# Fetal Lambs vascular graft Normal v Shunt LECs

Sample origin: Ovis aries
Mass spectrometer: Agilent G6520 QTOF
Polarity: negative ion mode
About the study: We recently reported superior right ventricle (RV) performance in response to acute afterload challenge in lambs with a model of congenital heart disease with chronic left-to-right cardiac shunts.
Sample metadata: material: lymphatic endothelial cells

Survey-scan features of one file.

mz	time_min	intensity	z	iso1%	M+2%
791.471	8.92	3.3e3	-	-	-
733.548	8.92	2.9e3	-	-	-
940.324	8.92	2.6e3	-	-	-
646.530	8.92	2.3e3	-	-	-
1060.234	8.92	1.9e3	-	-	-
939.352	8.92	1.8e3	-	-	-
962.471	8.93	2.9e3	-	-	-
1199.214	8.93	1.8e3	-	-	-
788.436	8.93	1.6e3	-	-	-
194.878	8.93	1.5e3	-	-	-
279.233	8.95	5.1e3	-	-	-
438.848	8.95	4.5e3	-	-	-
1015.983	8.95	3.7e3	-	-	-
821.459	8.95	2.8e3	-	-	-
909.388	8.95	2.5e3	-	-	-
1024.344	8.95	2.3e3	-	-	-
1171.231	8.95	2.1e3	-	-	-
965.390	8.95	1.9e3	-	-	-
704.571	8.95	1.6e3	-	-	-
936.407	8.95	1.5e3	-	-	-
1082.351	8.97	3.7e3	-	-	-
492.814	8.97	3.6e3	-	-	-
1076.394	8.97	2.3e3	-	-	-
131.081	8.97	1.6e3	-	-	-
176.826	8.97	1.5e3	-	-	-
322.929	8.97	1.5e3	-	-	-
902.517	8.98	5.6e3	-	-	-
378.892	8.98	3.4e3	-	-	-
731.559	8.98	2.1e3	-	-	-
878.448	8.98	2.0e3	-	-	-
1175.157	8.98	1.9e3	-	-	-
1052.333	8.98	1.8e3	-	-	-
673.601	8.98	1.6e3	-	-	-
188.039	8.98	1.6e3	-	-	-
906.504	9.00	6.0e3	-	-	-
908.458	9.00	4.2e3	-	-	-
380.814	9.00	2.7e3	-	-	-
733.540	9.00	2.5e3	-	-	-
994.367	9.00	2.1e3	-	-	-
703.575	9.00	1.8e3	-	-	-
675.584	9.00	1.5e3	-	-	-
1138.343	9.02	4.7e3	-	-	-
730.632	9.02	4.4e3	-	-	-
434.856	9.02	4.1e3	-	-	-
726.645	9.02	3.7e3	-	-	-
260.980	9.02	3.5e3	-	-	-
318.939	9.02	3.4e3	-	-	-
614.718	9.02	3.3e3	-	-	-
1114.253	9.02	3.0e3	-	-	-
1113.268	9.02	3.0e3	-	-	-
1083.294	9.02	2.9e3	-	-	-
984.995	9.02	2.4e3	-	-	-
1081.316	9.02	1.8e3	-	-	-
617.552	9.02	1.7e3	-	-	-
842.562	9.02	1.6e3	-	-	-
174.828	9.03	4.9e3	-	-	-
672.668	9.03	3.7e3	-	-	-
668.686	9.03	3.4e3	-	-	-
900.521	9.03	3.2e3	-	-	-
967.344	9.03	3.0e3	-	-	-
498.802	9.03	2.7e3	-	-	-
325.185	9.03	2.1e3	-	-	-
1172.221	9.03	2.0e3	-	-	-
380.886	9.03	2.0e3	-	-	-
311.170	9.03	1.8e3	-	-	-
877.454	9.03	1.8e3	-	-	-
243.955	9.03	1.6e3	-	-	-
786.598	9.05	4.0e3	-	-	-
1054.314	9.05	2.5e3	-	-	-
1141.262	9.05	2.1e3	-	-	-
1053.324	9.05	2.0e3	-	-	-
616.710	9.05	1.7e3	-	-	-
147.066	9.05	1.7e3	-	-	-
938.368	9.05	1.6e3	-	-	-
496.806	9.07	5.6e3	-	-	-
728.641	9.07	4.8e3	-	-	-
670.682	9.07	4.4e3	-	-	-
1080.382	9.07	4.0e3	-	-	-
788.592	9.07	3.9e3	-	-	-
556.760	9.07	3.7e3	-	-	-
1144.214	9.07	3.7e3	-	-	-
1142.287	9.07	3.7e3	-	-	-
1078.390	9.07	3.5e3	-	-	-
732.543	9.07	3.1e3	-	-	-
1055.301	9.07	2.7e3	-	-	-
1134.352	9.07	2.5e3	-	-	-
1111.285	9.07	2.5e3	-	-	-
1143.222	9.07	2.4e3	-	-	-
907.431	9.07	2.3e3	-	-	-
849.463	9.07	2.0e3	-	-	-
1170.234	9.07	1.9e3	-	-	-
1025.329	9.07	1.8e3	-	-	-
282.252	9.07	1.8e3	-	-	-
1018.434	9.07	1.7e3	-	-	-
1196.289	9.07	1.7e3	-	-	-
554.764	9.08	5.9e3	-	-	-
1140.327	9.08	4.9e3	-	-	-
186.038	9.08	4.5e3	-	-	-
612.723	9.08	4.3e3	-	-	-
846.551	9.08	3.1e3	-	-	-
732.626	9.08	3.0e3	-	-	-
819.489	9.08	2.9e3	-	-	-
996.342	9.08	2.8e3	-	-	-
1020.430	9.08	2.7e3	-	-	-
1022.415	9.08	2.7e3	-	-	-
995.359	9.08	2.6e3	-	-	-
262.977	9.08	2.5e3	-	-	-
879.425	9.08	2.4e3	-	-	-
1056.281	9.08	2.3e3	-	-	-
558.753	9.08	1.9e3	-	-	-
608.731	9.08	1.9e3	-	-	-
702.576	9.08	1.8e3	-	-	-
610.728	9.10	4.1e3	-	-	-
320.933	9.10	3.6e3	-	-	-
1084.288	9.10	3.6e3	-	-	-
440.844	9.10	2.1e3	-	-	-
844.558	9.12	3.0e3	-	-	-
784.598	9.12	2.7e3	-	-	-
882.995	9.12	2.3e3	-	-	-
1031.978	9.12	2.2e3	-	-	-
1198.248	9.12	2.0e3	-	-	-
1110.293	9.12	1.8e3	-	-	-
1169.244	9.12	1.6e3	-	-	-
666.690	9.12	1.5e3	-	-	-
552.769	9.13	5.9e3	-	-	-
966.347	9.13	3.6e3	-	-	-
820.482	9.13	2.7e3	-	-	-
910.494	9.13	2.2e3	-	-	-
674.669	9.13	2.1e3	-	-	-
675.510	9.13	2.0e3	-	-	-
993.376	9.13	1.6e3	-	-	-
1136.349	9.15	4.2e3	-	-	-
1082.353	9.15	3.6e3	-	-	-
790.583	9.15	3.1e3	-	-	-
376.898	9.15	2.9e3	-	-	-
550.773	9.15	2.7e3	-	-	-
880.393	9.15	2.6e3	-	-	-
960.476	9.15	2.1e3	-	-	-
877.447	9.15	1.9e3	-	-	-
704.562	9.15	1.8e3	-	-	-
850.427	9.17	3.0e3	-	-	-
1112.275	9.17	2.9e3	-	-	-
939.355	9.17	1.8e3	-	-	-
256.897	9.17	1.6e3	-	-	-
997.319	9.18	2.4e3	-	-	-
1060.227	9.18	1.5e3	-	-	-
674.582	9.20	2.7e3	-	-	-
878.438	9.22	2.1e3	-	-	-
1172.204	9.22	1.8e3	-	-	-
818.492	9.22	1.7e3	-	-	-
270.973	9.22	1.7e3	-	-	-
673.596	9.22	1.5e3	-	-	-
380.815	9.23	3.4e3	-	-	-
1022.403	9.23	2.0e3	-	-	-
1114.239	9.25	2.4e3	-	-	-
243.954	9.25	1.9e3	-	-	-
496.729	9.28	1.7e3	-	-	-
1144.194	9.30	3.8e3	-	-	-
324.848	9.30	2.7e3	-	-	-
976.286	9.30	1.9e3	-	-	-
1141.243	9.30	1.5e3	-	-	-
851.401	9.32	3.0e3	-	-	-
908.499	9.32	2.6e3	-	-	-
1057.261	9.32	2.5e3	-	-	-
1054.294	9.32	1.9e3	-	-	-
382.809	9.33	2.2e3	-	-	-
1084.245	9.35	3.4e3	-	-	-
1024.278	9.35	2.7e3	-	-	-
1114.217	9.35	2.3e3	-	-	-
498.712	9.35	2.2e3	-	-	-
1055.274	9.35	2.1e3	-	-	-
967.319	9.37	2.8e3	-	-	-
1172.183	9.37	1.8e3	-	-	-
440.758	9.37	1.6e3	-	-	-
322.856	9.38	4.1e3	-	-	-
210.959	9.38	2.0e3	-	-	-
1010.271	9.40	1.7e3	-	-	-
1025.271	9.40	1.6e3	-	-	-
684.495	9.40	1.6e3	-	-	-
276.060	9.40	1.5e3	-	-	-
619.548	9.42	3.5e3	-	-	-
378.817	9.42	2.0e3	-	-	-
305.217	9.42	1.9e3	-	-	-
787.471	9.43	3.1e3	-	-	-
250.835	9.43	2.3e3	-	-	-
242.966	9.43	1.6e3	-	-	-
881.362	9.45	4.7e3	-	-	-
1087.215	9.45	4.6e3	-	-	-
1114.201	9.45	3.0e3	-	-	-
498.717	9.45	2.3e3	-	-	-
626.536	9.45	1.7e3	-	-	-
964.325	9.45	1.6e3	-	-	-
966.305	9.47	4.5e3	1	75	-
732.471	9.47	3.8e3	-	-	-
858.372	9.47	2.8e3	-	-	-
1061.230	9.47	2.6e3	-	-	-
681.500	9.47	1.8e3	-	-	-
762.448	9.48	2.2e3	-	-	-
448.667	9.50	5.8e3	-	-	-
879.377	9.50	1.9e3	-	-	-
248.838	9.50	1.8e3	-	-	-
1172.164	9.50	1.8e3	-	-	-
820.409	9.50	1.7e3	-	-	-
828.396	9.50	1.7e3	-	-	-
677.508	9.52	5.0e3	-	-	-
789.471	9.52	4.0e3	-	-	-
1115.195	9.52	3.9e3	-	-	-
708.484	9.52	2.1e3	-	-	-
742.455	9.52	1.9e3	-	-	-
254.902	9.52	1.9e3	-	-	-
1106.863	9.52	1.6e3	-	-	-
765.443	9.53	5.1e3	-	-	-
797.423	9.53	3.9e3	-	-	-
1089.210	9.53	3.6e3	-	-	-
1176.154	9.53	2.5e3	-	-	-
944.312	9.53	2.0e3	-	-	-
733.472	9.53	1.8e3	-	-	-
1178.144	9.53	1.7e3	-	-	-
214.836	9.53	1.6e3	-	-	-
968.819	9.53	1.6e3	-	-	-
1144.172	9.55	5.7e3	1	81	-
1000.275	9.55	4.6e3	-	-	-
913.337	9.55	4.4e3	-	-	-
851.385	9.55	4.1e3	-	-	-
1002.271	9.55	3.0e3	-	-	-
879.366	9.55	2.0e3	-	-	-
848.390	9.55	1.9e3	-	-	-
1086.880	9.55	1.6e3	-	-	-
966.810	9.55	1.6e3	-	-	-
793.439	9.57	5.5e3	-	-	-
740.457	9.57	4.8e3	-	-	-
764.445	9.57	4.7e3	-	-	-
822.405	9.57	4.0e3	-	-	-
908.346	9.57	3.6e3	-	-	-
1173.156	9.57	2.7e3	1	105	-
996.283	9.57	2.2e3	-	-	-
1120.188	9.57	2.0e3	-	-	-
332.750	9.57	1.9e3	-	-	-
785.474	9.57	1.7e3	-	-	-
883.359	9.58	5.5e3	1	76	-
882.361	9.58	5.3e3	-	-	-
791.463	9.58	4.3e3	-	-	-
1084.218	9.58	4.2e3	1	87	-
1090.207	9.58	4.2e3	1	47	-
940.320	9.58	4.1e3	-	-	-
647.530	9.58	4.1e3	-	-	-
909.345	9.58	3.4e3	-	-	-
1142.178	9.58	3.4e3	-	-	-
508.623	9.58	3.4e3	-	-	-
646.531	9.58	3.3e3	-	-	-
1024.261	9.58	3.2e3	1	54	-
1177.150	9.58	2.2e3	-	-	-
705.490	9.58	1.6e3	-	-	-
1062.227	9.58	1.6e3	1	68	66
964.312	9.58	1.6e3	2	58	-
648.528	9.60	5.1e3	-	-	-
1058.233	9.60	4.4e3	-	-	-
1116.197	9.60	4.1e3	1	95	-
826.398	9.60	4.0e3	1	73	-
1060.229	9.60	3.3e3	-	-	-
768.438	9.60	2.8e3	-	-	-
707.486	9.60	2.2e3	-	-	-
1113.198	9.60	2.1e3	-	-	-
1029.253	9.62	4.2e3	-	-	-
1175.153	9.62	2.8e3	-	-	-
1119.187	9.62	2.6e3	-	-	-
788.446	9.62	2.1e3	-	-	-
450.665	9.63	1.6e3	-	-	-
242.967	9.63	1.6e3	-	-	-
766.442	9.65	5.3e3	-	-	-
971.296	9.65	4.4e3	-	-	-
941.317	9.65	4.4e3	1	79	66
885.356	9.65	3.1e3	1	67	38
916.331	9.65	2.9e3	-	-	-
1055.240	9.65	2.8e3	-	-	-
652.520	9.65	1.6e3	1	59	-
853.381	9.67	5.7e3	-	-	-
823.404	9.67	5.2e3	-	-	-
999.280	9.67	4.9e3	-	-	-
737.463	9.67	4.5e3	-	-	-
767.441	9.67	4.4e3	-	-	-
855.377	9.67	4.2e3	-	-	-
1003.271	9.67	2.2e3	-	-	-
769.436	9.67	2.0e3	1	70	-
590.569	9.67	2.0e3	-	-	-
589.569	9.67	1.9e3	-	-	-
390.709	9.67	1.7e3	-	-	-
649.526	9.68	5.3e3	-	-	-
825.400	9.68	4.8e3	-	-	-
382.720	9.68	3.7e3	-	-	-
997.282	9.68	3.5e3	-	-	-
190.910	9.68	3.0e3	-	-	-
1150.163	9.68	2.2e3	1	53	-
706.487	9.68	2.1e3	-	-	-
568.579	9.68	1.8e3	-	-	-
591.567	9.68	1.8e3	-	-	-
966.819	9.68	1.8e3	1	94	-
1106.200	9.68	1.6e3	-	-	-
1027.259	9.70	4.1e3	-	-	-
1001.273	9.70	3.9e3	-	-	-
650.524	9.70	3.7e3	-	-	-
675.511	9.70	2.5e3	-	-	-
1087.540	9.70	1.8e3	-	-	-
1067.556	9.70	1.8e3	-	-	-
850.386	9.72	5.2e3	-	-	-
96.922	9.72	5.0e3	-	-	-
735.469	9.72	4.9e3	-	-	-
1143.185	9.72	3.3e3	-	-	-
614.556	9.72	2.6e3	-	-	-
857.373	9.72	2.0e3	-	-	-
388.712	9.73	4.3e3	-	-	-
938.323	9.73	2.2e3	-	-	-
1059.233	9.75	4.1e3	-	-	-
682.499	9.75	4.0e3	-	-	-
1056.237	9.75	3.6e3	-	-	-
939.321	9.75	3.2e3	-	-	-
240.971	9.75	2.6e3	-	-	-
1082.220	9.75	1.6e3	-	-	-
672.515	9.75	1.5e3	-	-	-
709.482	9.75	1.5e3	-	-	-
1088.874	9.75	1.5e3	-	-	-
824.402	9.77	5.5e3	-	-	-
651.523	9.77	2.6e3	-	-	-
1107.531	9.77	1.9e3	-	-	-
291.199	9.77	1.7e3	-	-	-
674.513	9.78	5.7e3	-	-	-
911.341	9.78	5.1e3	-	-	-
1057.236	9.78	3.9e3	-	-	-
880.365	9.78	3.6e3	-	-	-
1114.194	9.78	2.9e3	-	-	-
274.792	9.78	2.9e3	-	-	-
821.406	9.78	2.8e3	-	-	-
390.712	9.78	1.7e3	-	-	-
856.375	9.80	5.1e3	-	-	-
1118.189	9.80	3.4e3	-	-	-
763.447	9.80	3.3e3	-	-	-
273.127	9.80	2.1e3	-	-	-
1054.240	9.80	1.8e3	-	-	-
1033.246	9.80	1.5e3	-	-	-
477.784	9.80	1.5e3	-	-	-
624.540	9.82	4.3e3	-	-	-
1068.225	9.82	2.0e3	-	-	-
214.836	9.82	1.6e3	-	-	-
1126.852	9.82	1.5e3	-	-	-
1034.241	9.83	2.6e3	-	-	-
856.981	9.83	2.0e3	-	-	-
1126.186	9.83	1.6e3	-	-	-
270.976	9.83	1.6e3	-	-	-
1092.202	9.85	2.1e3	-	-	-
566.581	9.87	5.3e3	-	-	-
998.277	9.87	4.1e3	-	-	-
308.099	9.87	2.5e3	-	-	-
802.410	9.87	2.3e3	-	-	-
213.889	9.87	1.9e3	-	-	-
195.051	9.88	1.5e3	-	-	-
755.985	9.90	2.6e3	-	-	-
739.460	9.90	2.5e3	-	-	-
959.974	9.92	2.5e3	-	-	-
243.956	9.92	1.8e3	-	-	-
135.031	9.95	2.5e3	-	-	-
1005.979	9.97	1.8e3	-	-	-
212.021	9.98	3.3e3	-	-	-
173.105	10.03	4.1e3	-	-	-
131.045	10.05	2.3e3	-	-	-
144.066	10.05	1.8e3	-	-	-
155.065	10.07	1.9e3	-	-	-
201.802	10.08	2.1e3	-	-	-
130.041	10.08	1.8e3	-	-	-
270.974	10.10	1.6e3	-	-	-
120.039	10.13	2.3e3	-	-	-
188.911	10.17	5.0e3	-	-	-
857.975	10.17	2.8e3	-	-	-
214.046	10.18	2.1e3	-	-	-
380.813	10.20	3.6e3	-	-	-
115.023	10.20	2.4e3	-	-	-
164.836	10.20	2.4e3	-	-	-
378.817	10.20	2.3e3	-	-	-
242.969	10.20	2.1e3	-	-	-
978.979	10.20	2.0e3	-	-	-
244.965	10.20	1.5e3	-	-	-
359.869	10.22	4.9e3	-	-	-
320.858	10.22	4.6e3	-	-	-
419.825	10.22	4.6e3	-	-	-
221.013	10.22	3.8e3	-	-	-
477.786	10.22	3.5e3	-	-	-
537.737	10.22	3.4e3	-	-	-
324.850	10.22	3.0e3	-	-	-
535.745	10.22	2.9e3	-	-	-
434.870	10.22	2.8e3	-	-	-
479.781	10.22	2.8e3	-	-	-
303.908	10.22	2.8e3	-	-	-
278.058	10.22	2.7e3	-	-	-
421.822	10.22	2.7e3	-	-	-
595.696	10.22	2.6e3	-	-	-
264.898	10.22	2.6e3	-	-	-
189.042	10.22	2.5e3	-	-	-
417.827	10.22	2.5e3	-	-	-
475.786	10.22	2.5e3	-	-	-
382.811	10.22	2.4e3	-	-	-
653.655	10.22	2.3e3	-	-	-
